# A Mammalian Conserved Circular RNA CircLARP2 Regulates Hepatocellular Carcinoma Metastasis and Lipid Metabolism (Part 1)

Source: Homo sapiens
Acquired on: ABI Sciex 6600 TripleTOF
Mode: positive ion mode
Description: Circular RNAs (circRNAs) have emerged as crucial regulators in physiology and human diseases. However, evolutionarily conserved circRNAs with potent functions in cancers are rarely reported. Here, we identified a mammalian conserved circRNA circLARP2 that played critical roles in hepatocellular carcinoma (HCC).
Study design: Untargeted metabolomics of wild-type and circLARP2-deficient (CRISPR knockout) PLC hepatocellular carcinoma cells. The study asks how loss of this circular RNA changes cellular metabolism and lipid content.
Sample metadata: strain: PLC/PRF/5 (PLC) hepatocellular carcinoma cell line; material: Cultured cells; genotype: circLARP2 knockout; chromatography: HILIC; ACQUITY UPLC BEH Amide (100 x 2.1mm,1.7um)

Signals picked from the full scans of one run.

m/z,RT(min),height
565.311,4.03,2.1e3
436.956,4.04,1.6e4
639.288,4.04,1.3e4
677.245,4.04,9.2e3
578.977,4.04,5.4e3
244.153,4.04,3.3e3
567.997,4.04,3.0e3
251.948,4.04,2.5e3
339.104,4.04,2.2e3
294.936,4.06,1.0e4
637.272,4.06,7.7e3
581.306,4.06,7.0e3
339.287,4.06,6.6e3
422.923,4.06,6.4e3
675.230,4.06,5.2e3
169.060,4.06,5.0e3
599.314,4.06,2.9e3
296.933,4.06,2.6e3
382.902,4.06,2.4e3
406.946,4.07,1.2e4
392.913,4.07,1.2e4
346.927,4.07,5.4e3
204.905,4.07,3.9e3
408.944,4.07,3.2e3
112.894,4.09,8.4e3
588.865,4.09,5.2e3
338.858,4.09,3.7e3
314.003,4.09,3.2e3
444.901,4.09,2.8e3
590.864,4.09,2.3e3
340.856,4.09,2.3e3
490.888,4.09,2.1e3
558.855,4.10,1.8e4
656.832,4.10,1.8e4
218.942,4.10,9.1e3
316.918,4.10,8.6e3
460.878,4.10,6.7e3
686.843,4.10,5.9e3
632.790,4.10,3.8e3
634.788,4.10,3.6e3
212.868,4.10,3.5e3
688.837,4.10,2.5e3
534.811,4.10,2.5e3
302.882,4.10,2.4e3
536.807,4.10,2.3e3
542.881,4.10,2.1e3
308.848,4.11,1.4e4
658.831,4.11,1.0e4
178.872,4.11,7.0e3
290.882,4.11,6.8e3
210.872,4.11,5.9e3
192.906,4.11,5.3e3
114.892,4.11,4.3e3
414.893,4.11,4.0e3
292.880,4.11,2.6e3
318.918,4.11,2.5e3
754.810,4.11,2.4e3
408.822,4.11,2.2e3
649.210,4.11,2.2e3
312.846,4.11,2.0e3
94.928,4.12,2.6e3
467.958,4.13,1.1e4
663.913,4.13,4.9e3
369.982,4.13,3.4e3
415.899,4.13,2.9e3
761.889,4.15,6.4e3
648.063,4.15,6.0e3
640.983,4.15,5.0e3
149.058,4.15,5.0e3
707.834,4.15,4.3e3
395.938,4.15,4.3e3
413.905,4.15,4.2e3
131.047,4.15,3.6e3
421.974,4.15,3.2e3
77.037,4.15,3.0e3
609.856,4.15,3.0e3
687.071,4.15,2.8e3
297.964,4.15,2.8e3
941.992,4.15,2.8e3
466.060,4.15,2.7e3
565.938,4.15,2.6e3
477.889,4.15,2.4e3
241.250,4.15,2.2e3
650.063,4.15,2.2e3
715.904,4.15,2.0e3
535.926,4.16,1.8e4
582.018,4.16,1.6e4
445.028,4.16,1.5e4
836.935,4.16,1.1e4
738.962,4.16,1.0e4
484.039,4.16,9.0e3
146.059,4.16,8.2e3
368.087,4.16,5.8e3
875.946,4.16,5.0e3
777.965,4.16,4.7e3
159.089,4.16,4.4e3
132.081,4.16,2.6e3
170.059,4.16,2.2e3
441.945,4.17,5.3e3
144.080,4.17,3.6e3
